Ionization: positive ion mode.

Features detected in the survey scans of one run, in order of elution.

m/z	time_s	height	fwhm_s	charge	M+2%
640.261	238	3.9e1	4	-	-
113.963	238	4.3e1	17	-	-
141.956	238	2.7e1	3	-	-
111.018	239	2.5e1	9	-	-
700.311	239	1.4e1	3	-	-
141.960	239	3.2e1	11	-	-
186.959	239	2.5e1	6	-	-
128.949	240	4.0e1	6	-	-
112.956	241	1.2e1	7	-	-
127.073	242	1.6e1	3	-	-
664.071	243	6.0e1	2	-	-
416.229	243	3.4e1	3	-	-
1151.270	244	7.0e1	4	-	-
665.080	244	5.3e1	3	1	-
1167.269	244	2.0e1	3	-	-
581.135	244	3.5e1	4	-	-
603.105	244	2.9e1	3	-	-
446.109	244	1.2e1	4	-	-
925.206	245	6.3e1	3	-	-
959.134	245	3.6e1	3	-	-
435.013	245	2.3e1	4	-	-
727.202	245	6.4e1	4	1	-
1521.263	245	3.0e1	4	-	-
436.006	246	4.2e1	4	-	-
733.039	246	2.9e1	3	-	-
481.975	247	2.2e1	3	-	-
596.155	247	1.3e1	4	-	-
322.177	247	3.6e1	3	-	-
840.078	247	2.3e1	3	-	-
112.016	248	1.1e1	5	-	-
757.197	248	2.0e1	3	-	-
115.967	248	1.1e1	8	-	-
773.193	249	6.7e1	4	-	-
159.099	249	4.5e1	3	-	-
445.104	249	3.1e1	6	-	-
691.301	249	1.1e1	3	-	-
1129.287	250	7.2e1	3	1	-
618.061	250	7.2e1	2	-	-
1182.196	250	6.3e1	3	-	-
610.262	250	5.2e1	6	-	-
619.070	250	4.9e1	3	-	-
591.603	250	2.5e1	3	-	-
1747.352	250	2.1e1	3	-	-
1151.281	250	5.8e1	3	1	-
592.102	250	5.2e1	4	-	-
567.816	250	4.2e1	3	-	-
593.124	250	3.5e1	4	-	-
603.111	250	3.2e1	4	-	-
664.069	251	5.4e1	6	-	-
594.116	251	1.8e1	3	-	-
199.060	252	1.8e1	4	-	-
644.303	252	1.8e1	3	-	-
155.069	252	1.5e1	3	-	-
158.005	253	1.4e1	2	-	-
186.957	253	2.7e1	6	-	-
757.215	254	3.4e1	6	-	-
655.184	254	2.6e1	4	-	-
610.252	255	4.8e1	4	-	-
612.165	255	2.1e1	3	-	-
158.001	255	1.8e1	3	-	-
237.185	256	5.4e1	4	-	-
341.135	256	2.5e1	4	-	-
449.100	257	4.2e1	2	-	-
111.984	257	1.3e1	3	-	-
1211.294	257	4.7e1	2	-	-
141.955	257	2.7e1	6	-	-
145.925	257	1.1e1	9	-	-
339.074	258	6.6e1	5	-	-
648.573	258	1.8e1	3	-	-
536.219	258	5.5e1	4	-	-
186.954	259	2.3e1	11	-	-
482.217	260	3.4e1	3	-	-
338.087	260	2.8e1	4	-	-
578.152	260	1.1e1	4	-	-
611.148	260	5.1e1	8	-	-
488.102	260	1.5e1	3	-	-
817.216	261	2.3e1	3	-	-
128.950	261	4.2e1	14	-	-
113.963	262	5.4e1	47	-	-
141.959	262	2.8e1	12	-	-
100.509	262	1.7e1	11	-	-
110.016	262	1.1e1	10	-	-
426.027	263	2.7e1	3	-	-
112.016	263	1.3e1	3	-	-
105.032	263	6.6e1	3	-	-
337.059	263	6.6e1	3	-	-
566.149	263	5.9e1	4	-	-
811.110	263	4.2e1	3	-	-
593.141	263	3.8e1	10	-	-
756.175	263	3.6e1	3	-	-
518.208	263	3.2e1	2	-	-
759.766	263	1.7e1	2	-	-
516.019	263	1.5e1	3	-	-
597.185	264	4.0e1	4	-	-
771.196	264	3.5e1	4	-	-
577.156	264	2.5e1	4	-	-
809.182	264	6.6e1	5	1	-
171.989	264	1.2e1	3	-	-
840.108	265	5.8e1	5	-	-
1464.277	265	4.2e1	3	-	-
1466.291	265	3.3e1	3	-	-
841.125	265	7.2e1	3	-	-
801.179	265	6.6e1	3	-	-
1303.257	265	4.4e1	4	-	-
663.130	265	3.3e1	3	-	-
320.074	265	2.4e1	3	-	-
791.198	266	6.4e1	4	-	-
785.188	266	4.1e1	3	-	-
559.049	266	2.4e1	4	-	-
177.049	266	2.1e1	4	-	-
665.092	266	2.1e1	3	-	-
580.167	267	1.8e1	4	-	-
804.418	268	1.8e1	3	-	-
579.167	269	6.9e1	5	-	-
611.155	269	6.3e1	8	-	-
365.082	269	1.9e1	2	-	-
248.975	269	1.3e1	4	-	-
130.965	269	5.0e1	26	-	-
577.139	269	3.2e1	7	-	-
158.003	269	1.4e1	5	-	-
112.015	269	1.4e1	4	-	-
110.019	269	1.3e1	8	-	-
580.158	270	1.6e1	7	-	-
737.064	270	4.5e1	4	-	-
111.018	270	3.3e1	26	-	-
111.979	270	1.5e1	7	-	-
339.063	271	2.7e1	8	-	-
653.137	272	5.9e1	4	-	-
130.962	272	4.0e1	4	-	-
279.167	273	5.9e1	4	-	-
423.129	274	3.8e1	3	-	-
480.203	274	2.0e1	7	-	-
756.309	274	1.6e1	6	-	-
128.950	275	4.7e1	15	-	-
110.015	275	1.5e1	4	-	-
578.160	275	1.2e1	4	-	-
758.188	276	4.0e1	4	-	-
115.959	276	1.3e1	4	-	-
111.986	277	1.5e1	6	-	-
612.170	277	1.6e1	5	-	-
112.957	277	1.2e1	4	-	-
100.509	277	1.1e1	8	-	-
363.139	278	3.6e1	3	-	-
186.957	278	2.9e1	5	-	-
481.232	278	1.0e1	4	-	-
163.129	278	3.8e1	3	-	-
111.017	278	3.4e1	17	-	-
112.015	278	1.7e1	11	-	-
671.191	279	2.4e1	3	-	-
157.999	279	1.7e1	10	-	-
153.013	279	1.3e1	2	-	-
114.972	279	1.1e1	11	-	-
358.142	279	6.3e1	3	-	-
193.079	279	1.8e1	3	-	-
468.231	280	2.0e1	4	-	-
165.053	281	6.1e1	4	-	-
289.988	281	3.6e1	4	-	-
557.164	284	4.0e1	2	-	-
735.871	284	1.2e1	3	-	-
111.018	285	3.3e1	11	-	-
186.955	285	2.9e1	6	-	-
182.968	285	1.3e1	4	-	-
907.229	285	1.7e1	3	-	-
112.016	285	1.5e1	6	-	-
177.052	285	1.3e1	4	-	-
655.188	286	7.3e1	4	1	-
801.230	286	5.5e1	3	-	-
110.016	287	1.3e1	10	-	-
787.209	287	3.1e1	5	-	-
498.250	287	2.2e1	4	-	-
112.956	287	1.1e1	6	-	-
577.144	288	6.7e1	7	-	-
141.956	288	3.3e1	5	-	-
111.984	288	1.6e1	6	-	-
577.155	289	6.1e1	17	-	-
186.956	289	2.6e1	3	-	-
169.975	289	1.6e1	7	-	-
130.966	289	5.4e1	17	-	-
115.965	289	1.1e1	4	-	-
165.051	290	3.1e1	5	-	-
428.576	290	1.4e1	4	-	-
854.127	291	6.4e1	6	-	-
1601.414	291	4.2e1	3	1	-
1654.317	291	3.1e1	3	-	-
624.276	291	3.0e1	7	-	-
1572.437	292	4.4e1	4	-	-
211.129	292	2.1e1	3	-	-
1542.420	292	4.3e1	4	-	-
1263.333	292	4.3e1	4	-	-
1573.415	292	2.7e1	3	-	-
801.652	292	1.1e1	5	-	-
1594.345	293	4.3e1	3	-	-
797.666	293	2.4e1	5	-	-
914.107	293	1.9e1	3	-	-
112.959	293	1.0e1	3	-	-
827.125	293	3.9e1	4	-	-
770.190	294	3.7e1	3	-	-
130.964	294	4.5e1	5	-	-
525.127	294	1.9e1	3	-	-
708.089	294	1.7e1	3	-	-
626.281	294	1.6e1	4	-	-
788.196	294	1.2e1	3	-	-
510.125	295	2.1e1	4	-	-
301.073	295	6.3e1	3	-	-
851.269	296	7.4e1	2	-	-
463.107	296	2.7e1	3	-	-
626.156	296	1.1e1	4	-	-
321.060	296	3.5e1	3	-	-
159.957	296	1.1e1	3	-	-
128.948	297	3.9e1	4	-	-
449.043	297	1.4e1	2	-	-
567.163	298	5.7e1	4	-	-
113.961	298	4.5e1	9	-	-
579.161	298	4.1e1	4	-	-
347.074	299	5.3e1	4	-	-
355.114	299	5.2e1	5	-	-
182.186	299	4.2e1	5	-	-
112.014	299	1.4e1	8	-	-
595.167	299	6.9e1	3	-	-
182.190	299	4.9e1	3	-	-
596.152	299	3.7e1	5	-	-
186.957	299	3.1e1	2	-	-
158.006	299	1.4e1	7	-	-
169.972	299	1.3e1	8	-	-
672.179	300	4.3e1	5	-	-
700.182	300	2.9e1	3	-	-
189.090	301	3.8e1	2	-	-
110.015	301	1.3e1	14	-	-
130.966	302	5.5e1	33	-	-
661.165	302	4.3e1	5	-	-
141.956	302	3.4e1	5	-	-
595.276	302	1.8e1	3	-	-
736.126	302	1.1e1	3	-	-
638.171	302	3.1e1	4	-	-
739.095	302	1.1e1	4	-	-
113.963	303	5.6e1	29	-	-
701.168	303	2.7e1	6	-	-
656.202	303	4.1e1	6	-	-
493.125	303	4.1e1	3	-	-
802.204	303	1.4e1	3	-	-
347.073	305	6.3e1	3	-	-
509.122	305	7.0e1	2	-	-
112.016	305	1.9e1	8	-	-
307.100	306	4.5e1	3	-	-
351.071	307	3.0e1	5	-	-
145.051	307	2.1e1	4	-	-
115.965	307	1.2e1	2	-	-
112.951	307	1.2e1	4	-	-
351.066	308	3.7e1	5	-	-
111.980	308	2.6e1	5	-	-
551.179	308	1.8e1	3	-	-
789.185	309	1.6e1	3	-	-
100.506	309	1.2e1	10	-	-
110.015	310	2.0e1	8	-	-
115.969	310	1.4e1	2	-	-
112.956	311	1.1e1	7	-	-
655.178	311	3.7e1	5	-	-
640.191	311	3.1e1	3	-	-
336.183	311	1.8e1	3	-	-
607.168	311	1.7e1	4	-	-
158.003	312	1.5e1	4	-	-
315.229	313	2.0e1	3	-	-
141.959	313	3.9e1	13	-	-
186.955	313	3.7e1	15	-	-
209.150	314	4.2e1	2	-	-
191.141	314	2.4e1	4	-	-
145.931	314	1.5e1	4	-	-
401.155	314	3.4e1	5	-	-
263.968	314	3.0e1	3	-	-
105.031	314	2.9e1	2	-	-
123.043	315	2.0e1	2	-	-
128.949	315	5.0e1	3	-	-
802.236	315	2.0e1	3	-	-
891.158	316	2.6e1	4	-	-
1352.318	317	1.5e1	3	-	-
592.051	317	6.5e1	4	-	-
492.584	317	1.7e1	4	-	-
1530.275	318	6.0e1	3	1	58
522.240	318	4.4e1	5	-	-
525.115	318	3.7e1	5	-	-
590.069	318	3.0e1	4	-	-
330.072	318	1.7e1	4	-	-
1007.226	318	6.4e1	3	-	-
829.165	318	6.2e1	6	-	-
757.198	318	6.0e1	5	-	-
1041.166	318	2.4e1	4	-	-
547.055	318	1.3e1	3	-	-
1023.199	319	1.5e1	4	-	-
469.046	319	3.4e1	5	-	-
112.017	320	1.6e1	4	-	-
507.102	320	4.4e1	5	-	-
169.972	320	1.1e1	4	-	-
845.205	321	3.7e1	4	-	-
133.101	321	3.5e1	4	-	-
145.931	321	1.3e1	6	-	-
137.097	322	1.3e1	3	-	-
867.280	322	1.0e1	4	-	-
837.261	324	2.2e1	3	-	-
159.960	324	1.5e1	4	-	-
110.018	325	1.4e1	14	-	-
141.956	325	3.8e1	8	-	-
112.013	325	1.9e1	5	-	-
111.981	326	2.0e1	6	-	-
775.202	327	3.5e1	3	-	-
661.210	327	1.3e1	3	-	-
145.926	328	1.7e1	7	-	-
100.506	328	1.4e1	25	-	-
509.132	330	3.9e1	4	-	-
186.955	330	3.7e1	10	-	-
114.974	331	1.0e1	7	-	-
963.269	331	2.8e1	4	-	-
718.203	331	1.3e1	5	-	-
755.243	332	5.6e1	3	-	-
790.116	332	3.0e1	3	-	-
782.275	332	1.3e1	3	-	-
1182.330	332	1.1e1	3	-	-
671.193	332	5.3e1	5	-	-
711.188	332	5.2e1	4	-	-
141.959	332	3.4e1	7	-	-
492.109	332	1.8e1	4	-	-
111.982	332	1.7e1	4	-	-
788.136	332	1.6e1	3	-	-
491.115	333	4.6e1	8	-	-
517.164	333	2.2e1	5	-	-
110.015	333	1.7e1	6	-	-
801.219	334	7.4e1	4	1	-
715.175	334	3.7e1	4	-	-
557.170	334	3.9e1	6	-	-
285.066	334	1.2e1	4	-	-
130.967	335	4.9e1	5	-	-
557.158	335	3.9e1	4	-	-
157.996	335	1.5e1	4	-	-
159.960	337	1.2e1	7	-	-
599.295	339	5.8e1	4	-	-
771.229	340	6.2e1	3	-	-
154.985	340	1.7e1	6	-	-
767.259	340	1.4e1	3	-	-
429.114	340	2.2e1	5	-	-
169.975	340	1.5e1	6	-	-
743.090	343	1.1e1	2	-	-
112.953	344	1.1e1	5	-	-
130.964	345	5.5e1	32	-	-
641.211	345	1.1e1	4	-	-
213.148	346	5.8e1	4	-	-
461.179	346	1.9e1	5	-	-
171.988	346	1.3e1	6	-	-
331.077	347	7.1e1	7	-	-
186.957	347	3.7e1	8	-	-
332.075	348	1.5e1	5	-	-
831.162	349	1.5e1	3	-	-
115.962	349	1.5e1	7	-	-
110.016	350	2.0e1	14	-	-
141.959	350	3.9e1	7	-	-
169.987	350	1.2e1	4	-	-
111.983	352	2.5e1	8	-	-
154.987	352	1.9e1	4	-	-
827.269	353	2.0e1	3	-	-
139.037	354	6.3e1	3	-	-
121.025	354	3.9e1	4	-	-
278.980	354	1.6e1	3	-	-
237.956	354	6.7e1	5	-	-
171.149	354	1.3e1	5	-	-
831.217	355	3.6e1	3	-	-
171.143	355	1.2e1	5	-	-
112.013	355	2.8e1	14	-	-
689.206	356	3.0e1	6	-	-
100.505	356	1.4e1	4	-	-
145.931	356	1.3e1	8	-	-
1287.516	356	1.0e1	5	-	-
1123.335	356	1.4e1	4	-	-
130.966	357	5.7e1	15	-	-
156.964	357	1.4e1	7	-	-
159.964	358	1.7e1	7	-	-
1467.316	358	1.3e1	3	-	-
801.232	358	1.2e1	6	-	-
493.135	358	1.1e1	5	-	-
688.183	359	1.6e1	5	-	-
128.949	360	5.0e1	7	-	-
169.976	360	1.6e1	4	-	-
469.102	362	3.7e1	4	-	-
631.155	362	2.8e1	4	-	-
186.955	363	5.3e1	34	-	-
700.201	363	5.1e1	6	-	-
100.507	363	1.6e1	3	-	-
659.192	364	6.4e1	4	-	-
775.199	364	5.8e1	5	-	-
171.991	364	1.2e1	4	-	-
145.926	364	1.8e1	5	-	-
110.017	365	1.7e1	10	-	-
112.955	365	1.6e1	6	-	-
111.017	365	5.7e1	51	-	-
158.001	365	2.0e1	14	-	-
671.185	366	4.0e1	4	-	-
493.133	366	1.1e1	8	-	-
100.508	366	1.5e1	17	-	-
114.966	366	1.3e1	13	-	-
1704.749	366	1.1e1	4	-	-
145.932	367	1.0e1	6	-	-
630.137	368	2.3e1	3	-	-
817.233	369	1.9e1	4	-	-
